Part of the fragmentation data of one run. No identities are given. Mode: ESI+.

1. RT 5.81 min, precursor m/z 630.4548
• peak 103.0789 152
• peak 117.0944 74
• peak 131.0737 999
• peak 132.0774 73
• peak 175.1365 62
• peak 189.1152 100
• peak 247.1566 51
• peak 563.3773 61

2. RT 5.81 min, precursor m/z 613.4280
• peak 103.0796 265
• peak 117.0942 54
• peak 131.0736 999
• peak 132.0770 102
• peak 462.2723 67

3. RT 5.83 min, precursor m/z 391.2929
• peak 145.1047 582
• peak 149.1357 240
• peak 199.1517 205
• peak 201.1666 174
• peak 215.1824 217
• peak 309.2604 999
• peak 310.2641 274
• peak 337.2552 225
• peak 355.2656 503
• peak 376.2620 461

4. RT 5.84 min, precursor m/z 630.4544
• peak 103.0791 153
• peak 117.0943 76
• peak 131.0739 999
• peak 132.0773 87
• peak 175.1360 54
• peak 189.1155 128
• peak 247.1582 59
• peak 563.3809 63

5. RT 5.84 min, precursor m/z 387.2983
• peak 145.1044 587
• peak 147.1204 342
• peak 159.1201 326
• peak 161.1360 270
• peak 199.1511 364
• peak 215.1829 244
• peak 309.2602 999
• peak 337.2562 317
• peak 355.2665 434
• peak 369.2807 285

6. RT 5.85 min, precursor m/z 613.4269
• peak 103.0784 226
• peak 117.0938 73
• peak 131.0737 999
• peak 171.1097 43
• peak 175.1385 60
• peak 180.1046 50
• peak 181.1075 45
• peak 194.1176 71
• peak 462.2663 108
• peak 463.2748 54

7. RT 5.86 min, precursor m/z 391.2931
• peak 145.1052 636
• peak 149.1361 240
• peak 199.1515 252
• peak 201.1677 197
• peak 213.1671 186
• peak 215.1824 233
• peak 309.2607 999
• peak 310.2642 257
• peak 337.2566 255
• peak 355.2664 514

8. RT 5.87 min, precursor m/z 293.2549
• peak 67.0597 304
• peak 81.0744 874
• peak 93.0748 340
• peak 95.0898 999
• peak 109.1044 456
• peak 123.1201 273
• peak 131.0901 192
• peak 135.1205 242
• peak 145.1053 218
• peak 173.1354 196

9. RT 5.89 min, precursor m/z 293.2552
• peak 67.0595 346
• peak 79.0595 165
• peak 81.0746 931
• peak 93.0742 278
• peak 95.0899 999
• peak 107.0891 253
• peak 109.1057 351
• peak 121.1049 179
• peak 131.0906 199
• peak 135.1206 267

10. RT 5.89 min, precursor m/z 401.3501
• peak 133.1050 483
• peak 135.1211 599
• peak 147.1206 617
• peak 149.1363 463
• peak 159.1204 372
• peak 161.1361 469
• peak 201.1670 480
• peak 215.1815 411
• peak 365.3228 444
• peak 383.3349 999

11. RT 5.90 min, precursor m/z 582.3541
• peak 146.0638 999
• peak 147.0669 118
• peak 174.0582 593
• peak 175.0617 83
• peak 192.0688 726
• peak 193.0717 82
• peak 355.2658 90

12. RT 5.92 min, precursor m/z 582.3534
• peak 127.0904 62
• peak 146.0630 999
• peak 147.0674 99
• peak 155.0865 75
• peak 174.0575 445
• peak 192.0678 585
• peak 193.0729 93
• peak 242.1156 60
• peak 355.2663 62
• peak 377.1526 61

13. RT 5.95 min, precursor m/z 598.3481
• peak 146.0646 51
• peak 162.0583 887
• peak 163.0619 102
• peak 190.0530 523
• peak 191.0561 56
• peak 208.0633 999
• peak 209.0661 134
• peak 355.2648 575
• peak 356.2690 172
• peak 462.2693 42

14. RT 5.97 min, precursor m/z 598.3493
• peak 162.0584 999
• peak 163.0623 97
• peak 190.0530 519
• peak 191.0558 57
• peak 208.0634 848
• peak 209.0663 105
• peak 355.2653 506
• peak 356.2692 147

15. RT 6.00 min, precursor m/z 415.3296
• peak 105.0747 167
• peak 107.0891 179
• peak 119.0892 999
• peak 121.1047 162
• peak 145.1047 280
• peak 147.1209 276
• peak 159.1203 185
• peak 161.1358 320
• peak 255.2137 191
• peak 397.3103 173

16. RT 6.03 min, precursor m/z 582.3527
• peak 146.0633 999
• peak 147.0665 96
• peak 162.0587 46
• peak 174.0580 536
• peak 175.0611 52
• peak 192.0685 635
• peak 193.0711 85
• peak 355.2644 143

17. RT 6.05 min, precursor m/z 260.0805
• peak 175.0472 61
• peak 200.0729 52
• peak 203.0425 230
• peak 216.0495 162
• peak 217.0557 46
• peak 228.0507 47
• peak 230.0299 102
• peak 245.0529 999
• peak 246.0556 120

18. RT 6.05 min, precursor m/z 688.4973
• peak 103.0792 117
• peak 117.0947 121
• peak 131.0738 999
• peak 132.0769 89
• peak 175.1355 86
• peak 189.1148 135
• peak 247.1568 61
• peak 305.1971 43
• peak 621.4189 43

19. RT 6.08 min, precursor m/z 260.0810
• peak 175.0476 57
• peak 200.0720 68
• peak 203.0421 221
• peak 204.0483 43
• peak 212.0733 44
• peak 216.0502 192
• peak 228.0503 46
• peak 230.0296 111
• peak 245.0529 999
• peak 246.0560 105

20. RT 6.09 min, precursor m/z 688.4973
• peak 103.0791 133
• peak 117.0947 90
• peak 131.0738 999
• peak 132.0773 93
• peak 175.1355 70
• peak 189.1149 124
• peak 247.1562 62
• peak 621.4180 41

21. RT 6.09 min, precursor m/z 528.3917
• peak 142.0298 999
• peak 184.0786 263
• peak 185.0824 53
• peak 269.1672 110

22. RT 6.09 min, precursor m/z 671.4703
• peak 103.0789 188
• peak 117.0947 102
• peak 131.0738 999
• peak 132.0765 68
• peak 175.1356 99
• peak 189.1156 75

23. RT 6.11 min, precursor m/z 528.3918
• peak 142.0297 999
• peak 184.0786 333
• peak 185.0817 57
• peak 269.1671 141
• peak 270.1715 48
• peak 297.1620 59

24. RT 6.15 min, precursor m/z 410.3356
• peak 109.1047 83
• peak 135.1207 103
• peak 161.1349 110
• peak 175.1507 82
• peak 215.1821 112
• peak 221.1558 102
• peak 247.1728 98
• peak 339.2696 76
• peak 357.2804 999
• peak 358.2848 200

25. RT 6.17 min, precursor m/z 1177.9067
• peak 339.2705 49
• peak 357.2809 999
• peak 358.2842 257
• peak 375.2914 195
• peak 376.2949 51
• peak 785.5938 151
• peak 786.5975 81

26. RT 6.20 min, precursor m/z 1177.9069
• peak 339.2701 45
• peak 357.2810 999
• peak 358.2844 249
• peak 375.2914 185
• peak 376.2949 50
• peak 785.5939 116
• peak 786.5966 65

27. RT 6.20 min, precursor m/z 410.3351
• peak 135.1209 279
• peak 147.1206 234
• peak 149.1360 206
• peak 159.1215 221
• peak 161.1359 242
• peak 243.2129 841
• peak 337.2541 313
• peak 355.2657 451
• peak 357.2804 999
• peak 358.2834 292

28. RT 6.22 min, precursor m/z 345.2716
• peak 93.0740 173
• peak 95.0898 174
• peak 107.0885 194
• peak 121.1050 516
• peak 135.1203 479
• peak 147.1208 211
• peak 149.1350 185
• peak 151.1152 147
• peak 259.2090 244
• peak 277.2191 999

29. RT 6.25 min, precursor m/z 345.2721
• peak 93.0744 205
• peak 95.0895 251
• peak 107.0893 186
• peak 121.1050 458
• peak 133.1043 177
• peak 135.1201 549
• peak 147.1207 174
• peak 149.1364 211
• peak 259.2072 170
• peak 277.2179 999

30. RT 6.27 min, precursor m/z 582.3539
• peak 146.0632 999
• peak 147.0662 106
• peak 174.0578 650
• peak 175.0616 79
• peak 192.0682 887
• peak 193.0712 107
• peak 245.1559 52
• peak 355.2646 707
• peak 356.2682 197

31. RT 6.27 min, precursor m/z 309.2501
• peak 123.0470 462
• peak 186.0271 193
• peak 204.0343 196
• peak 220.0312 302
• peak 222.0460 229
• peak 230.0142 199
• peak 238.0414 354
• peak 240.0577 331
• peak 248.0256 512
• peak 266.0361 999

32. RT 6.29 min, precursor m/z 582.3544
• peak 146.0634 999
• peak 147.0664 104
• peak 174.0579 629
• peak 175.0617 79
• peak 192.0684 822
• peak 193.0717 111
• peak 245.1559 51
• peak 355.2649 691
• peak 356.2680 197

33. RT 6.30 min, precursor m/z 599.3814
• peak 146.0634 618
• peak 147.0656 60
• peak 174.0577 460
• peak 175.0613 52
• peak 192.0681 999
• peak 193.0715 123
• peak 214.0499 71
• peak 245.1562 47
• peak 355.2649 683
• peak 356.2684 186

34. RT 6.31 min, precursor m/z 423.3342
• peak 109.1053 87
• peak 121.1028 112
• peak 123.0483 395
• peak 137.0619 296
• peak 149.0647 81
• peak 149.0989 999
• peak 150.1028 134
• peak 163.0787 81
• peak 189.1293 88
• peak 389.3098 81

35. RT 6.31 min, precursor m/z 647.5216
• peak 95.0905 60
• peak 109.1034 60
• peak 137.1349 66
• peak 243.2141 82
• peak 261.2248 199
• peak 279.2339 999
• peak 280.2372 168
• peak 297.2442 307
• peak 298.2489 85
• peak 335.2219 59

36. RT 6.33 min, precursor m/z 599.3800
• peak 146.0630 598
• peak 147.0670 90
• peak 174.0583 416
• peak 192.0685 999
• peak 193.0720 119
• peak 214.0506 85
• peak 337.2533 65
• peak 355.2647 665
• peak 356.2687 197
• peak 462.2688 48

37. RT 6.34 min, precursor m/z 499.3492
• peak 124.0419 69
• peak 131.0747 55
• peak 159.1195 64
• peak 184.0792 55
• peak 275.2021 81
• peak 333.2417 97
• peak 461.2945 74
• peak 479.3163 60
• peak 497.3221 999
• peak 497.8010 169

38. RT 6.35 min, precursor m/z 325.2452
• peak 95.0893 156
• peak 107.0887 99
• peak 109.1046 100
• peak 153.0932 308
• peak 155.1107 210
• peak 195.1405 335
• peak 223.1704 102
• peak 279.2338 999
• peak 280.2365 154
• peak 307.2293 467

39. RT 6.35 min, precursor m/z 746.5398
• peak 103.0794 118
• peak 117.0947 130
• peak 131.0738 999
• peak 132.0766 83
• peak 175.1365 90
• peak 189.1154 148
• peak 247.1563 70
• peak 305.1980 42
• peak 679.4622 59

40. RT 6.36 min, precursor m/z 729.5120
• peak 103.0791 215
• peak 117.0951 135
• peak 131.0737 999
• peak 132.0772 68
• peak 175.1376 68
• peak 189.1151 54
• peak 339.2515 42

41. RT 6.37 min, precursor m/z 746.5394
• peak 103.0789 146
• peak 117.0944 93
• peak 131.0738 999
• peak 132.0777 69
• peak 175.1355 82
• peak 189.1151 124
• peak 247.1561 55
• peak 679.4615 71

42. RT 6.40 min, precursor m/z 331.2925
• peak 81.0748 554
• peak 83.0899 440
• peak 95.0896 999
• peak 97.1055 494
• peak 109.1053 769
• peak 121.1050 566
• peak 133.1049 454
• peak 135.1204 520
• peak 149.1361 540
• peak 245.2290 429

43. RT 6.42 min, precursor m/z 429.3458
• peak 109.1052 323
• peak 133.1044 205
• peak 145.1041 399
• peak 147.1216 236
• peak 159.1196 259
• peak 199.1504 194
• peak 213.1667 340
• peak 255.2124 187
• peak 411.3288 999
• peak 412.3326 227

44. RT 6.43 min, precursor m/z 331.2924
• peak 81.0739 519
• peak 95.0896 999
• peak 97.1050 612
• peak 107.0901 540
• peak 109.1052 645
• peak 121.1044 697
• peak 135.1203 540
• peak 147.1200 614
• peak 149.1360 661
• peak 263.2393 647

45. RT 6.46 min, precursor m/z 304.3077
• peak 91.0580 964
• peak 92.0610 58
• peak 93.0737 83
• peak 95.0888 70
• peak 107.0895 108
• peak 135.1186 83
• peak 212.2393 999
• peak 213.2419 99
• peak 254.2868 107
• peak 284.2963 187

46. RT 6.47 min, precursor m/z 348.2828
• peak 107.0893 172
• peak 121.1052 268
• peak 133.1045 241
• peak 135.1212 205
• peak 137.0991 208
• peak 147.1206 267
• peak 151.1150 208
• peak 231.1771 187
• peak 249.1879 999
• peak 281.2162 170

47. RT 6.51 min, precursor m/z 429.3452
• peak 109.1042 253
• peak 133.1047 269
• peak 145.1046 269
• peak 147.1203 300
• peak 159.1201 368
• peak 211.1507 248
• peak 353.2498 291
• peak 411.2909 418
• peak 411.3274 999
• peak 412.3325 392

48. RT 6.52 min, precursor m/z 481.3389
• peak 149.0988 239
• peak 159.1193 283
• peak 184.0764 257
• peak 241.1989 185
• peak 397.2730 803
• peak 398.2741 301
• peak 411.3271 999
• peak 429.3368 284
• peak 463.2839 215
• peak 479.2791 341

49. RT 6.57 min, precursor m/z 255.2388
• peak 81.0737 69
• peak 83.0902 59
• peak 93.0738 117
• peak 95.0893 113
• peak 97.0336 66
• peak 107.0889 113
• peak 109.1059 54
• peak 121.1045 68
• peak 149.1357 74
• peak 253.2184 999

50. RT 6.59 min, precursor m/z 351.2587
• peak 121.0352 68
• peak 149.1402 57
• peak 151.0417 51
• peak 154.0525 52
• peak 197.0511 57
• peak 311.1933 139
• peak 325.2036 60
• peak 329.2004 68
• peak 349.1669 52
• peak 349.2381 999

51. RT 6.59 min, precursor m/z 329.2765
• peak 81.0739 656
• peak 93.0741 391
• peak 95.0897 999
• peak 107.0892 476
• peak 109.1054 733
• peak 121.1050 545
• peak 135.1201 522
• peak 161.1358 441
• peak 261.2237 388
• peak 279.2349 438

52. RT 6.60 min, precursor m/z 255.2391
• peak 81.0744 150
• peak 95.0910 116
• peak 97.0685 99
• peak 97.1038 87
• peak 107.0892 127
• peak 135.1206 102
• peak 139.1163 94
• peak 197.1582 77
• peak 211.1724 72
• peak 253.2182 999

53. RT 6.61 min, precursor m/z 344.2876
• peak 81.0746 605
• peak 93.0736 365
• peak 95.0896 988
• peak 107.0890 371
• peak 109.1049 999
• peak 121.1047 586
• peak 123.1201 387
• peak 135.1205 423
• peak 261.2242 627
• peak 279.2346 774

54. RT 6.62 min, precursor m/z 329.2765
• peak 81.0741 759
• peak 93.0738 334
• peak 95.0896 999
• peak 109.1048 820
• peak 119.0886 291
• peak 121.1049 550
• peak 123.1202 339
• peak 133.1046 284
• peak 135.1207 422
• peak 279.2345 366

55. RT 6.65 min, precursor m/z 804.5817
• peak 103.0790 129
• peak 117.0946 99
• peak 131.0736 999
• peak 132.0775 92
• peak 175.1363 108
• peak 189.1156 150
• peak 247.1566 76
• peak 305.1961 43
• peak 333.2432 52
• peak 737.5059 50

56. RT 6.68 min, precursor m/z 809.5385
• peak 103.0803 217
• peak 117.0953 149
• peak 131.0736 999
• peak 132.0787 210
• peak 407.1824 199
• peak 465.3379 180
• peak 481.3303 134
• peak 482.3285 131
• peak 737.5023 672
• peak 738.5045 304

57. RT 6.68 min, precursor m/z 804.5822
• peak 103.0779 55
• peak 117.0942 169
• peak 131.0737 999
• peak 132.0779 47
• peak 175.1354 113
• peak 189.1161 155
• peak 247.1553 98
• peak 465.3331 53
• peak 737.4942 43

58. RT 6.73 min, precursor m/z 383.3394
• peak 81.0747 346
• peak 131.0887 349
• peak 133.1038 576
• peak 145.1043 845
• peak 147.1203 457
• peak 157.1044 999
• peak 159.1203 709
• peak 161.1361 340
• peak 173.1359 398
• peak 365.3220 401

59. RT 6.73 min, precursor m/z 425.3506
• peak 109.1058 79
• peak 133.1044 76
• peak 145.1043 76
• peak 149.0992 999
• peak 150.1052 139
• peak 151.0771 109
• peak 175.1149 145
• peak 189.1304 453
• peak 191.1102 84
• peak 203.1459 137

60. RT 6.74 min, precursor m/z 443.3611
• peak 121.1059 97
• peak 145.1039 87
• peak 149.0991 999
• peak 150.1016 92
• peak 151.0794 160
• peak 175.1135 171
• peak 189.1304 671
• peak 190.1337 112
• peak 191.1109 98
• peak 203.1464 190

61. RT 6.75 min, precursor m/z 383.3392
• peak 105.0743 352
• peak 107.0891 411
• peak 133.1041 543
• peak 145.1047 999
• peak 147.1199 541
• peak 157.1040 910
• peak 159.1196 843
• peak 161.1355 388
• peak 173.1357 351
• peak 365.3206 395

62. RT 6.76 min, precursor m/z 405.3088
• peak 145.1046 424
• peak 149.1345 202
• peak 199.1509 266
• peak 213.1665 181
• peak 215.1817 246
• peak 309.2601 999
• peak 310.2626 193
• peak 337.2539 306
• peak 355.2643 470
• peak 369.2797 237

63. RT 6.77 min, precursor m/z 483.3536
• peak 121.1051 74
• peak 149.0992 86
• peak 189.1289 77
• peak 334.2369 64
• peak 341.2404 53
• peak 463.2832 46
• peak 480.2693 78
• peak 480.3467 55
• peak 481.2922 999
• peak 481.3276 645

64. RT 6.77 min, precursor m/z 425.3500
• peak 145.1040 98
• peak 149.0991 999
• peak 150.1031 113
• peak 175.1153 139
• peak 189.1297 342
• peak 203.1463 106
• peak 309.2590 251
• peak 310.2664 113
• peak 355.2662 174
• peak 356.2687 118

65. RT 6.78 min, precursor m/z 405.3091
• peak 145.1049 644
• peak 149.1355 249
• peak 161.1353 244
• peak 199.1510 314
• peak 201.1665 268
• peak 215.1809 265
• peak 309.2597 999
• peak 337.2547 253
• peak 355.2668 505
• peak 369.2804 255

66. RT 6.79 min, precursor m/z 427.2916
• peak 107.0880 97
• peak 147.1195 104
• peak 149.0993 999
• peak 150.1032 91
• peak 175.1154 184
• peak 189.1299 488
• peak 191.1105 84
• peak 203.1451 153
• peak 337.2096 92
• peak 355.2159 92

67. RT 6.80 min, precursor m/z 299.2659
• peak 81.0746 674
• peak 83.0899 487
• peak 95.0897 999
• peak 97.1054 439
• peak 107.0892 521
• peak 109.1050 632
• peak 121.1050 521
• peak 133.1047 485
• peak 135.1196 463
• peak 147.1199 512

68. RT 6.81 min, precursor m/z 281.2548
• peak 81.0746 682
• peak 83.0902 479
• peak 93.0738 453
• peak 95.0895 999
• peak 107.0886 449
• peak 109.1047 538
• peak 119.0889 387
• peak 121.1043 373
• peak 133.1046 487
• peak 135.1207 362

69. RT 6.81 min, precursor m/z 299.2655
• peak 81.0742 547
• peak 83.0903 420
• peak 95.0899 999
• peak 97.1053 370
• peak 107.0894 402
• peak 109.1051 522
• peak 121.1042 468
• peak 133.1047 366
• peak 135.1195 384
• peak 147.1201 391

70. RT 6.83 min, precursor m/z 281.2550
• peak 81.0739 575
• peak 83.0899 509
• peak 93.0740 378
• peak 95.0891 999
• peak 97.1046 485
• peak 105.0736 364
• peak 109.1046 557
• peak 119.0884 452
• peak 121.1053 408
• peak 133.1048 471

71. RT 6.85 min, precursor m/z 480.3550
• peak 86.1010 221
• peak 104.1110 575
• peak 105.1147 45
• peak 125.0035 439
• peak 149.0979 51
• peak 166.0652 89
• peak 181.0283 324
• peak 184.0763 999
• peak 185.0792 65
• peak 240.1019 273

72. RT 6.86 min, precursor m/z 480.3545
• peak 86.1006 220
• peak 104.1108 663
• peak 125.0034 489
• peak 165.0934 63
• peak 166.0655 82
• peak 181.0294 354
• peak 184.0766 999
• peak 185.0801 50
• peak 240.1018 307
• peak 356.1488 77

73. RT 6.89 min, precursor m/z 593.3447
• peak 180.1048 349
• peak 245.2294 51
• peak 263.2387 97
• peak 281.2501 47
• peak 301.1569 999
• peak 302.1602 204
• peak 303.1696 52
• peak 466.2351 95
• peak 467.2392 44

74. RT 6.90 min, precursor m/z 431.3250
• peak 132.1053 145
• peak 147.1205 152
• peak 157.1058 210
• peak 253.1974 636
• peak 254.2014 130
• peak 255.2114 192
• peak 271.2082 999
• peak 272.2115 166
• peak 273.2247 248
• peak 413.3088 180

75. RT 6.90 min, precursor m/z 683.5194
• peak 169.0280 610
• peak 204.0900 282
• peak 321.2393 211
• peak 335.1684 345
• peak 353.1773 223
• peak 355.1809 659
• peak 357.1756 307
• peak 383.2239 425
• peak 680.4781 816
• peak 681.4838 999

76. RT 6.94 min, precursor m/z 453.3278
• peak 95.0893 128
• peak 115.0396 999
• peak 135.1196 178
• peak 137.0629 118
• peak 145.1049 95
• peak 165.0932 225
• peak 189.1692 96
• peak 221.1562 107
• peak 357.2782 361
• peak 361.2738 222

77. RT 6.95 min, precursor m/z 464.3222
• peak 149.0993 200
• peak 155.0125 79
• peak 175.1157 79
• peak 189.1304 127
• peak 292.3007 999
• peak 293.3057 342
• peak 310.3115 209
• peak 315.2290 110
• peak 390.2803 83
• peak 446.3064 54

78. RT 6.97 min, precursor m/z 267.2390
• peak 95.0888 327
• peak 97.0323 526
• peak 109.1054 259
• peak 111.0483 355
• peak 123.0849 236
• peak 195.1422 408
• peak 197.1565 470
• peak 209.1566 266
• peak 211.1714 999
• peak 225.1865 379

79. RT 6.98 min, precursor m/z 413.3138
• peak 95.0885 113
• peak 123.0476 117
• peak 135.1212 198
• peak 137.0629 999
• peak 138.0652 132
• peak 149.0620 107
• peak 149.1346 110
• peak 163.0779 188
• peak 177.0932 416
• peak 191.1092 158

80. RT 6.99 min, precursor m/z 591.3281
• peak 180.1050 376
• peak 181.1074 52
• peak 299.1400 85
• peak 301.1566 999
• peak 302.1599 197
• peak 303.1717 210
• peak 466.2346 266
• peak 467.2393 83

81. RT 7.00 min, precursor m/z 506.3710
• peak 86.1001 223
• peak 104.1106 736
• peak 105.1140 78
• peak 125.0031 432
• peak 166.0669 91
• peak 181.0284 298
• peak 184.0763 999
• peak 185.0781 64
• peak 240.1030 338

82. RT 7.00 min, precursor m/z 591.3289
• peak 180.1045 380
• peak 181.1070 43
• peak 299.1404 147
• peak 301.1566 999
• peak 302.1596 217
• peak 303.1716 198
• peak 466.2341 251
• peak 467.2385 77

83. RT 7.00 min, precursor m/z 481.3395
• peak 104.1126 263
• peak 165.0926 382
• peak 184.0756 623
• peak 187.0359 256
• peak 205.1213 234
• peak 224.0950 999
• peak 225.1003 201
• peak 317.2477 733
• peak 318.2533 227
• peak 479.2774 194

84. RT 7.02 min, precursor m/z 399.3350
• peak 95.0898 721
• peak 119.0884 487
• peak 133.1040 696
• peak 135.1196 775
• peak 147.1194 904
• peak 149.1350 620
• peak 161.1360 915
• peak 175.1506 780
• peak 189.1686 492
• peak 215.1824 999

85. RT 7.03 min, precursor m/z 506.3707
• peak 86.0998 246
• peak 103.0793 68
• peak 104.1111 558
• peak 125.0035 337
• peak 131.0737 234
• peak 166.0663 83
• peak 181.0284 319
• peak 184.0762 999
• peak 240.1026 303
• peak 503.3234 92

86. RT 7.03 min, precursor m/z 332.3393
• peak 91.0585 733
• peak 92.0619 71
• peak 95.0899 56
• peak 240.2697 999
• peak 241.2735 73
• peak 312.2921 66

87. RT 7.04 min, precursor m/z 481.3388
• peak 95.0897 270
• peak 104.1117 338
• peak 109.1045 484
• peak 149.0985 358
• peak 165.0949 999
• peak 184.0772 462
• peak 187.0402 358
• peak 205.1240 394
• peak 461.3478 332
• peak 479.2974 614

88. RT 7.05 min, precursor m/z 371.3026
• peak 95.0898 743
• peak 133.1053 711
• peak 135.1201 999
• peak 147.1201 976
• peak 149.1353 794
• peak 159.1201 787
• peak 161.1367 926
• peak 201.1656 744
• peak 215.1818 818
• peak 261.1865 734

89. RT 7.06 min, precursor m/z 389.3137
• peak 107.0891 292
• peak 121.1045 244
• peak 135.1205 394
• peak 147.1199 381
• peak 149.1352 339
• peak 161.1360 333
• peak 201.1663 246
• peak 215.1825 313
• peak 371.2959 999
• peak 372.2991 263

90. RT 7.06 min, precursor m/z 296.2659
• peak 81.0750 42
• peak 93.0737 46
• peak 95.0892 71
• peak 109.1043 46
• peak 110.0629 225
• peak 147.1200 47
• peak 250.2572 173
• peak 278.2114 47
• peak 278.2504 999
• peak 279.2538 194

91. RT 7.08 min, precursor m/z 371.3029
• peak 107.0889 817
• peak 109.1051 674
• peak 121.1048 677
• peak 133.1050 800
• peak 135.1199 999
• peak 147.1201 931
• peak 149.1354 899
• peak 161.1356 954
• peak 175.1512 675
• peak 215.1820 880

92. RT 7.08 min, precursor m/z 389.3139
• peak 107.0895 332
• peak 109.1048 292
• peak 121.1051 299
• peak 133.1046 381
• peak 135.1203 473
• peak 147.1197 431
• peak 149.1364 400
• peak 161.1365 421
• peak 215.1825 379
• peak 371.2966 999

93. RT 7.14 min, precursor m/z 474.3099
• peak 109.1086 233
• peak 133.1050 308
• peak 149.0992 457
• peak 149.1359 242
• peak 165.0943 587
• peak 201.0990 353
• peak 205.1259 311
• peak 438.2904 999
• peak 438.7917 451
• peak 439.2982 249

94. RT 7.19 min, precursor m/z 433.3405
• peak 147.1207 155
• peak 159.1201 77
• peak 161.1355 167
• peak 173.1351 87
• peak 255.2130 999
• peak 256.2166 238
• peak 273.2231 796
• peak 274.2272 187
• peak 357.2809 60
• peak 415.3238 178

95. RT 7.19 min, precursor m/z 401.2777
• peak 95.0888 53
• peak 135.1213 56
• peak 149.1362 41
• peak 151.0789 999
• peak 152.0818 83
• peak 177.0930 116
• peak 189.0952 58
• peak 191.1096 353
• peak 192.1115 52
• peak 205.1250 136

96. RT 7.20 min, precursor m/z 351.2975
• peak 121.0317 84
• peak 121.1054 55
• peak 123.0475 999
• peak 124.0499 60
• peak 137.0664 53
• peak 178.0545 67
• peak 179.0353 73
• peak 274.1013 55
• peak 333.2804 79
• peak 349.2726 106

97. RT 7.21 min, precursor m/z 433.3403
• peak 95.0901 67
• peak 147.1192 138
• peak 159.1206 85
• peak 161.1352 188
• peak 173.1349 86
• peak 255.2130 999
• peak 256.2167 240
• peak 273.2236 779
• peak 274.2260 162
• peak 415.3222 143

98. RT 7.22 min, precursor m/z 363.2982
• peak 123.0474 999
• peak 124.0509 109
• peak 137.0641 266
• peak 149.0628 225
• peak 151.0770 41
• peak 163.0787 320
• peak 177.0963 59

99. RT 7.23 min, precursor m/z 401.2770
• peak 109.1048 97
• peak 147.1207 99
• peak 149.1357 147
• peak 151.0785 999
• peak 152.0841 135
• peak 191.1099 578
• peak 203.1842 107
• peak 205.1220 137
• peak 257.2282 203
• peak 385.3492 130

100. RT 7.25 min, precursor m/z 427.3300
• peak 135.0833 49
• peak 135.1203 43
• peak 151.0786 999
• peak 152.0821 110
• peak 175.1150 73
• peak 177.0936 53
• peak 191.1100 174
• peak 205.1255 58
• peak 339.2219 78
• peak 357.2296 45

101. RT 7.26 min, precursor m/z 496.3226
• peak 98.9880 749
• peak 121.1070 457
• peak 123.1214 409
• peak 155.0131 999
• peak 191.1061 483
• peak 493.3302 680
• peak 494.2996 494

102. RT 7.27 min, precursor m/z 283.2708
• peak 83.0899 376
• peak 93.0741 314
• peak 95.0896 391
• peak 97.1055 327
• peak 107.0891 417
• peak 109.1049 248
• peak 121.1047 422
• peak 135.1204 469
• peak 149.1360 344
• peak 281.2500 999

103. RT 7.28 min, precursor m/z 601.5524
• peak 139.1152 121
• peak 149.1358 116
• peak 153.1308 132
• peak 163.1516 106
• peak 167.1464 107
• peak 247.2448 440
• peak 265.2554 761
• peak 266.2584 153
• peak 283.2659 999
• peak 284.2693 198

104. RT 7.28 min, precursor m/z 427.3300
• peak 135.1204 44
• peak 151.0788 999
• peak 152.0819 112
• peak 165.0942 49
• peak 177.0941 57
• peak 191.1100 232
• peak 205.1252 117

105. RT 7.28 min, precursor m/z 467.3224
• peak 194.1305 83
• peak 317.2472 999
• peak 318.2513 176

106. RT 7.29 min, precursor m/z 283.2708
• peak 81.0745 319
• peak 83.0904 461
• peak 93.0742 416
• peak 95.0897 430
• peak 97.1049 401
• peak 107.0892 529
• peak 121.1049 589
• peak 135.1205 523
• peak 149.1358 386
• peak 281.2500 999

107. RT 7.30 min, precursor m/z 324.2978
• peak 81.0742 649
• peak 93.0736 267
• peak 95.0893 999
• peak 109.1048 575
• peak 123.1201 216
• peak 133.1046 260
• peak 135.1206 212
• peak 149.1352 205
• peak 306.2811 998
• peak 307.2697 303

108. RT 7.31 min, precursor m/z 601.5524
• peak 149.1360 120
• peak 163.1520 124
• peak 167.1458 133
• peak 181.1621 112
• peak 199.1715 110
• peak 247.2450 476
• peak 265.2553 794
• peak 266.2591 167
• peak 283.2655 999
• peak 284.2698 222

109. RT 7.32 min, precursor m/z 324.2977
• peak 67.0595 224
• peak 81.0746 778
• peak 91.0583 239
• peak 93.0743 269
• peak 95.0898 999
• peak 107.0900 197
• peak 109.1049 485
• peak 133.1051 277
• peak 306.2814 862
• peak 307.2673 273

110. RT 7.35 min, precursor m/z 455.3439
• peak 109.1058 55
• peak 115.0407 999
• peak 116.0430 72
• peak 119.0880 54
• peak 123.1191 58
• peak 147.1211 55
• peak 149.0992 51
• peak 151.0773 55
• peak 363.2881 122
• peak 453.2593 58

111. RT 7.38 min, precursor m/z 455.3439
• peak 95.0890 693
• peak 115.0409 999
• peak 121.1058 387
• peak 135.1191 425
• peak 137.1006 319
• peak 145.1045 469
• peak 149.0963 428
• peak 161.1331 357
• peak 165.0957 717
• peak 453.3116 326

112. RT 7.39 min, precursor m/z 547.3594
• peak 87.0474 553
• peak 117.0922 868
• peak 157.1250 621
• peak 175.1368 831
• peak 313.2024 559
• peak 375.2014 638
• peak 433.2422 515
• peak 518.3445 999
• peak 518.8474 728
• peak 545.3464 738

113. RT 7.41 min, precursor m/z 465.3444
• peak 135.1215 210
• peak 136.0804 198
• peak 149.1018 141
• peak 165.0601 192
• peak 165.0954 476
• peak 189.1312 121
• peak 294.3156 999
• peak 312.3280 247
• peak 317.2476 250
• peak 463.2974 218

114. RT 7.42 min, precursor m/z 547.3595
• peak 81.0372 375
• peak 117.0971 453
• peak 175.1354 458
• peak 313.2015 463
• peak 375.2009 497
• peak 491.2837 434
• peak 518.8597 458
• peak 545.3678 999

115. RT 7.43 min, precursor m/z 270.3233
• peak 71.0915 646
• peak 85.1070 999
• peak 165.0968 262

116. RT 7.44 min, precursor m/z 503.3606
• peak 500.3763 40
• peak 501.3558 999

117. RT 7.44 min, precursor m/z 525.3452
• peak 117.0592 362
• peak 117.0949 634
• peak 226.0344 430
• peak 341.3084 953
• peak 389.2173 417
• peak 447.2654 492
• peak 496.3341 999
• peak 496.8343 532
• peak 505.2893 461
• peak 505.3417 411

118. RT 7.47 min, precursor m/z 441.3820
• peak 95.0897 687
• peak 107.0897 650
• peak 135.1203 863
• peak 149.1355 689
• peak 161.1353 785
• peak 163.1514 863
• peak 189.1669 669
• peak 203.1823 999
• peak 215.1819 795
• peak 229.1966 647

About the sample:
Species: Mus musculus
Mass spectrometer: impact
Material: feces
Extract: 50% methanol
Treatment: Trypanosoma cruzi infection (CL+Luc)
Health: Chagas disease (infected)
Latitude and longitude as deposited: 32.84 N, 117.26 W
Infection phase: post
Method: LC-MS C18 positive ESI, maXis Impact
Time: day 64 post-infection
Repository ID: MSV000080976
